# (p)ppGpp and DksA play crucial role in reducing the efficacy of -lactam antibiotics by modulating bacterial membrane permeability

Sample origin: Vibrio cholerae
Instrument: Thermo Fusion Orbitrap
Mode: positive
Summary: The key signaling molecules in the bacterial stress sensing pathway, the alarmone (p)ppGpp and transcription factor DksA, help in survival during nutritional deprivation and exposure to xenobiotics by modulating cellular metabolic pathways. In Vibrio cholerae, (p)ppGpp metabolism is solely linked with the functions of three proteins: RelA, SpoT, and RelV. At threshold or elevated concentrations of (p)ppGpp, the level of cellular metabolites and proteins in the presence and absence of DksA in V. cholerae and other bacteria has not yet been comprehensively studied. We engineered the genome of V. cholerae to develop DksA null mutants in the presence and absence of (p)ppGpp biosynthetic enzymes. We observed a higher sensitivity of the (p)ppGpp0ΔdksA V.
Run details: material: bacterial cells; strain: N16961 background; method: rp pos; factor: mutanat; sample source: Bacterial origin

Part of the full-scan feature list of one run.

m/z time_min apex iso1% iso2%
375.115 4.06 1.2e5 - -
290.086 4.06 8.8e4 - -
253.093 4.09 7.4e4 - -
137.046 4.12 4.5e5 - -
275.075 4.12 2.5e5 - -
363.188 4.12 6.1e4 - -
263.070 4.21 5.4e5 9 4
290.171 4.21 3.4e5 - -
356.120 4.24 8.7e4 17 -
246.097 4.26 5.7e4 - -
217.155 4.29 1.3e5 - -
590.670 4.29 5.9e4 44 -
244.111 4.32 7.0e4 - -
597.678 4.35 8.4e5 49 -
608.669 4.35 2.9e5 41 -
619.660 4.35 1.0e5 41 -
616.652 4.35 7.7e4 48 -
624.134 4.35 5.6e4 100 -
609.657 4.35 5.1e4 56 -
573.191 4.38 1.7e6 24 -
551.208 4.38 3.0e5 - -
355.185 4.38 6.4e4 - -
276.108 4.41 2.0e6 12 -
298.090 4.41 1.1e6 13 -
737.320 4.41 9.3e4 36 -
314.064 4.41 8.2e4 - -
437.177 4.41 7.9e4 - -
360.060 4.41 6.1e4 - -
321.166 4.41 6.1e4 - -
186.076 4.41 5.7e4 - -
166.086 4.53 5.5e6 10 -
120.081 4.53 8.3e5 - -
479.187 4.53 9.9e4 - -
188.068 4.53 7.0e4 - -
501.169 4.53 6.2e4 - -
298.115 4.56 1.9e5 - -
808.357 4.59 2.7e5 37 -
288.192 4.59 1.9e5 14 -
404.682 4.59 1.6e5 38 -
367.641 4.59 7.7e4 - -
463.240 4.62 6.5e4 - -
525.183 4.65 1.1e5 22 -
318.202 4.65 6.3e4 - -
347.193 4.65 5.3e4 - -
163.977 4.71 1.2e5 4 -
219.134 4.71 1.1e5 - -
648.272 4.74 8.7e4 - -
261.145 4.80 4.3e5 12 -
255.059 4.86 2.4e5 9 -
260.161 4.86 1.2e5 - -
233.077 4.86 9.0e4 8 -
302.196 4.88 4.9e5 16 -
220.118 4.91 3.2e5 - -
242.100 4.91 1.5e5 - -
497.116 4.94 9.3e4 33 -
229.155 4.94 8.1e4 - -
169.050 4.94 6.4e4 - -
671.852 4.97 8.1e4 55 -
189.123 4.97 5.3e4 - -
243.183 5.00 2.6e5 26 -
233.150 5.00 2.5e5 - -
261.145 5.06 7.8e4 - -
326.110 5.09 3.3e6 13 -
152.057 5.09 1.3e5 - -
360.213 5.09 7.3e4 - -
327.107 5.09 5.5e4 - -
348.092 5.12 4.4e5 11 -
364.065 5.12 5.4e4 - -
401.737 5.15 9.2e4 - -
311.099 5.18 6.4e5 - -
719.309 5.18 4.1e5 34 8
333.081 5.18 2.2e5 - -
534.277 5.18 8.8e4 - -
137.046 5.18 5.7e4 - -
231.170 5.21 2.1e5 - -
229.155 5.27 2.1e5 12 -
487.288 5.27 2.0e5 22 -
730.243 5.27 1.6e5 35 -
365.625 5.27 1.3e5 30 -
302.207 5.30 1.1e5 12 -
487.762 5.33 9.0e4 - -
149.003 5.36 1.4e5 - -
496.932 5.42 5.4e4 78 -
298.097 5.51 1.2e6 11 -
231.170 5.51 2.4e5 - -
549.078 5.51 1.0e5 37 -
205.097 5.54 7.9e5 12 -
473.254 5.54 2.8e5 46 -
188.071 5.54 2.6e5 13 -
728.227 5.54 1.1e5 31 -
525.943 5.57 5.9e4 72 -
296.136 5.63 1.5e6 13 -
174.022 5.69 5.3e4 - -
383.194 5.72 5.8e4 - -
396.544 5.72 5.6e4 32 -
316.212 5.80 1.1e5 - -
371.217 5.83 3.9e5 36 -
556.322 5.83 8.7e4 61 -
231.170 5.86 6.1e5 11 -
591.299 6.01 7.7e4 - -
316.223 6.07 1.5e5 14 -
185.081 6.07 6.9e4 9 -
207.063 6.07 5.2e4 11 -
346.197 6.10 2.7e5 14 -
245.186 6.37 8.6e4 - -
125.039 6.40 5.6e4 - -
450.217 6.45 2.2e5 48 -
674.372 6.54 8.0e4 - -
344.228 6.57 5.0e4 - -
457.112 6.60 2.9e5 - -
452.230 6.60 1.3e5 65 -
414.897 6.72 8.9e4 59 -
245.186 6.75 5.7e5 13 -
541.280 6.75 2.3e5 62 -
450.556 6.75 6.8e4 61 -
403.255 6.81 5.8e4 - -
359.229 6.96 5.0e4 - -
474.584 6.99 1.1e5 76 -
445.574 6.99 5.5e4 67 -
238.099 7.02 5.8e4 - -
563.273 7.05 9.3e4 - -
245.186 7.05 5.4e4 - -
563.942 7.05 5.4e4 - -
809.907 7.08 6.4e4 69 -
377.146 7.13 1.4e5 - -
501.253 7.13 1.3e5 - -
507.607 7.16 1.5e5 86 -
332.218 7.16 1.4e5 19 -
360.213 7.19 2.2e5 16 -
573.793 7.19 9.8e4 55 -
609.312 7.19 7.3e4 57 -
443.766 7.22 1.5e5 43 -
236.678 7.22 8.4e4 20 -
318.181 7.22 5.1e4 - -
279.170 7.28 7.5e4 - -
432.280 7.28 5.1e4 - -
374.229 7.31 5.1e4 - -
590.268 7.34 2.2e5 57 -
606.800 7.34 8.0e4 - -
680.846 7.34 7.9e4 - -
601.259 7.34 5.3e4 - -
330.239 7.43 7.5e4 13 -
239.089 7.46 2.3e5 - -
217.107 7.46 1.2e5 - -
714.857 7.46 7.1e4 78 -
682.846 7.55 4.8e4 - -
241.068 7.58 1.2e5 - -
236.113 7.58 4.9e4 - -
87.081 7.61 1.2e5 - -
499.578 7.64 5.5e4 - -
444.245 7.64 4.9e4 - -
182.190 7.67 5.5e4 - -
614.814 7.76 1.3e5 63 -
457.248 7.76 4.8e4 - -
111.081 7.82 1.2e5 8 -
875.435 7.82 6.3e4 42 -
199.094 7.84 1.3e5 11 -
674.859 7.87 8.6e4 78 -
344.254 7.87 6.5e4 - -
630.382 7.90 8.2e4 - -
175.036 7.90 5.4e4 - -
197.018 7.90 4.8e4 - -
630.983 7.93 7.4e4 87 -
558.802 7.96 8.7e4 - -
487.219 8.08 1.7e6 25 4
218.212 8.14 1.2e6 14 -
321.131 8.14 4.4e5 17 -
299.149 8.14 9.3e4 - -
142.123 8.20 7.3e4 - -
262.238 8.23 1.9e5 - -
103.075 8.23 9.5e4 6 -
185.115 8.26 1.1e6 10 -
163.133 8.26 4.9e5 10 -
304.248 8.26 1.2e5 15 -
107.070 8.26 8.0e4 - -
89.060 8.26 4.8e4 - -
223.130 8.29 9.6e4 12 -
223.094 8.32 6.0e4 - -
211.094 8.35 1.4e5 - -
570.327 8.38 4.9e4 - -
217.047 8.44 1.0e5 - -
306.264 8.44 7.1e4 - -
163.039 8.44 5.5e4 - -
197.078 8.47 8.4e4 - -
118.979 8.47 8.1e4 - -
83.086 8.47 5.7e4 - -
163.075 8.50 6.0e4 - -
185.057 8.50 5.0e4 - -
199.169 8.53 2.0e5 - -
134.997 8.56 1.3e5 - -
240.201 8.58 1.0e5 - -
150.969 8.61 1.1e5 - -
132.958 8.67 2.6e5 2 -
80.050 8.67 8.5e4 - -
213.110 8.70 8.1e6 10 -
191.128 8.70 3.2e6 11 1
73.029 8.70 6.9e5 4 -
208.154 8.70 6.1e5 9 -
114.092 8.70 4.6e5 - -
116.986 8.70 3.4e5 - -
139.112 8.70 3.4e5 - -
423.235 8.70 2.8e5 - -
135.065 8.70 1.6e5 - -
275.080 8.70 1.6e5 - -
164.985 8.70 1.2e5 - -
291.053 8.70 1.2e5 - -
229.084 8.70 1.0e5 - -
211.133 8.73 1.6e6 13 -
233.115 8.73 1.1e6 13 -
759.183 8.73 1.7e5 45 10
271.094 8.76 1.7e5 14 -
249.112 8.76 9.6e4 - -
257.136 8.79 1.1e5 - -
261.110 8.82 5.2e4 - -
246.243 8.88 2.8e6 15 -
237.110 8.88 1.1e5 - -
219.099 8.88 4.8e4 - -
290.269 8.91 3.8e5 - -
117.091 8.91 1.3e5 8 -
304.248 8.91 8.8e4 - -
211.169 8.91 5.5e4 18 -
750.188 8.94 3.4e5 43 11
227.125 8.94 1.3e5 - -
772.170 8.94 1.3e5 45 -
233.151 8.94 1.1e5 17 -
193.159 8.97 1.2e5 - -
202.217 8.97 9.6e4 - -
207.099 8.97 5.3e4 - -
431.189 9.00 4.8e4 - -
275.089 9.03 5.5e4 - -
239.198 9.06 7.4e5 - -
116.986 9.09 2.9e5 - -
283.224 9.09 1.9e5 17 -
134.997 9.09 1.3e5 - -
221.154 9.09 6.0e4 - -
136.073 9.09 5.3e4 - -
193.159 9.12 1.9e5 15 -
233.151 9.12 1.4e5 - -
351.249 9.12 8.2e4 14 -
245.079 9.15 7.9e5 14 -
297.240 9.15 3.4e5 - -
223.097 9.15 2.4e5 - -
177.055 9.15 2.3e5 - -
149.023 9.15 7.9e4 - -
213.146 9.18 1.3e5 - -
97.101 9.18 5.5e4 - -
268.154 9.21 4.4e5 - -
273.110 9.21 3.7e5 16 -
191.107 9.21 8.3e4 - -
213.089 9.21 4.8e4 - -
228.196 9.23 1.0e6 15 -
282.204 9.23 6.7e5 15 -
301.105 9.23 1.0e5 - -
219.136 9.23 5.1e4 - -
255.159 9.26 7.0e5 16 -
277.141 9.26 6.9e5 15 -
162.076 9.26 3.7e5 - -
272.186 9.26 3.2e5 - -
250.178 9.26 1.9e5 - -
247.131 9.29 1.4e5 - -
193.120 9.29 1.2e5 - -
171.138 9.29 9.0e4 - -
242.175 9.29 5.0e4 - -
409.163 9.32 7.6e5 - -
404.207 9.32 6.6e5 - -
213.110 9.32 1.6e5 - -
195.138 9.32 7.2e4 - -
353.640 9.35 3.7e5 41 -
706.272 9.35 2.6e5 39 -
482.324 9.35 2.1e5 28 -
298.243 9.35 6.5e4 - -
321.131 9.35 5.6e4 - -
275.278 9.38 3.7e6 - -
318.300 9.38 2.8e6 19 -
235.169 9.38 9.6e4 - -
179.107 9.38 5.3e4 - -
223.169 9.38 5.3e4 - -
649.526 9.41 9.3e5 - -
376.260 9.44 4.0e7 22 -
398.242 9.44 1.6e7 22 -
393.286 9.44 1.3e7 22 -
230.248 9.44 1.5e6 15 -
290.269 9.44 1.4e6 - -
421.317 9.44 6.1e5 - -
537.328 9.44 4.7e5 30 -
449.349 9.44 4.4e5 - -
444.234 9.44 3.2e5 - -
465.307 9.44 8.3e4 - -
509.334 9.44 7.2e4 - -
225.196 9.47 1.4e5 - -
437.194 9.50 1.1e6 26 -
241.141 9.50 6.7e5 14 -
432.238 9.50 5.5e5 24 -
219.159 9.50 2.5e5 - -
416.215 9.50 2.1e5 - -
576.280 9.50 1.1e5 - -
415.317 9.50 7.0e4 - -
173.154 9.50 5.6e4 - -
311.185 9.53 3.2e5 - -
251.128 9.53 2.6e5 - -
333.167 9.53 2.5e5 - -
273.110 9.53 2.2e5 - -
583.255 9.56 3.7e5 35 -
317.172 9.56 3.6e5 18 -
449.149 9.56 1.8e5 - -
277.180 9.56 1.4e5 - -
371.316 9.56 5.8e4 24 -
175.112 9.56 5.3e4 - -
605.237 9.56 5.2e4 - -
425.157 9.56 4.8e4 - -
162.076 9.59 3.4e5 7 -
288.290 9.59 2.8e5 17 -
295.190 9.59 2.2e5 - -
213.110 9.59 1.4e5 - -
150.969 9.59 8.2e4 - -
217.122 9.59 6.7e4 - -
201.125 9.59 6.3e4 - -
304.300 9.62 2.3e6 22 -
244.264 9.62 6.2e4 - -
170.096 9.62 5.4e4 - -
271.130 9.62 5.1e4 - -
437.194 9.68 4.8e6 27 4
432.238 9.68 4.5e6 27 4
415.212 9.68 3.5e6 27 -
576.280 9.68 5.5e5 32 -
149.096 9.68 4.6e5 - -
460.269 9.68 3.1e5 27 -
249.185 9.68 2.5e5 - -
494.254 9.68 2.3e5 - -
453.167 9.68 1.8e5 - -
502.280 9.68 1.1e5 - -
299.162 9.71 6.0e4 - -
239.162 9.74 2.1e5 15 -
233.154 9.74 1.2e5 - -
244.227 9.74 7.5e4 - -
273.110 9.74 5.3e4 - -
302.306 9.76 2.3e7 19 2
346.332 9.76 1.6e6 - -
369.311 9.76 4.4e5 - -
293.175 9.76 1.8e5 - -
315.157 9.76 1.5e5 - -
300.290 9.79 1.5e5 - -
256.300 9.79 8.2e4 - -
228.196 9.79 8.2e4 - -
760.486 9.79 7.6e4 44 -
251.126 9.79 6.5e4 - -
215.125 9.79 6.3e4 - -
258.279 9.82 4.2e6 17 -
392.254 9.82 3.8e5 - -
414.236 9.82 3.8e5 - -
179.143 9.82 2.0e5 10 -
185.115 9.82 5.3e4 - -
673.486 9.82 4.9e4 - -
343.296 9.85 1.8e6 - -
851.398 9.85 2.6e5 - -
846.443 9.85 2.1e5 55 -
243.136 9.88 7.7e4 - -
221.154 9.88 6.7e4 - -
512.504 9.91 2.0e6 35 7
316.321 9.91 5.8e5 20 -
199.169 9.91 5.5e5 11 -
221.151 9.91 4.7e5 13 -
181.159 9.91 1.7e5 - -
261.146 9.91 1.7e5 - -
385.725 9.91 6.5e4 44 -
332.331 9.94 7.8e5 - -
203.143 9.94 3.6e5 16 -
739.508 9.94 2.4e5 - -
225.125 9.94 1.3e5 - -
372.274 9.94 8.1e4 - -
287.201 9.94 6.4e4 - -
296.222 9.97 1.7e5 - -
251.164 9.97 1.5e5 - -
369.750 9.97 7.6e4 52 -
272.295 9.97 5.8e4 - -
413.337 10.00 1.9e5 - -
299.162 10.00 7.2e4 - -
235.169 10.03 6.0e5 17 -
277.180 10.03 3.4e5 - -
377.738 10.03 1.7e5 46 -
215.141 10.03 1.3e5 - -
354.337 10.03 1.0e5 - -
374.363 10.06 3.9e6 24 -
193.159 10.06 4.0e5 14 -
101.003 10.06 7.5e4 - -
330.337 10.09 5.2e7 21 2
716.523 10.09 5.9e6 44 -
738.504 10.09 5.7e5 - -
352.319 10.09 3.2e5 - -
678.507 10.09 1.8e5 39 -
249.185 10.09 1.4e5 - -
424.246 10.09 5.7e4 - -
219.174 10.09 4.8e4 - -
328.321 10.12 1.3e5 - -
337.235 10.12 1.1e5 19 -
284.331 10.12 7.6e4 - -
163.112 10.12 5.3e4 - -
286.311 10.15 4.0e6 19 -
298.274 10.15 8.5e5 20 -
200.201 10.15 4.9e5 - -
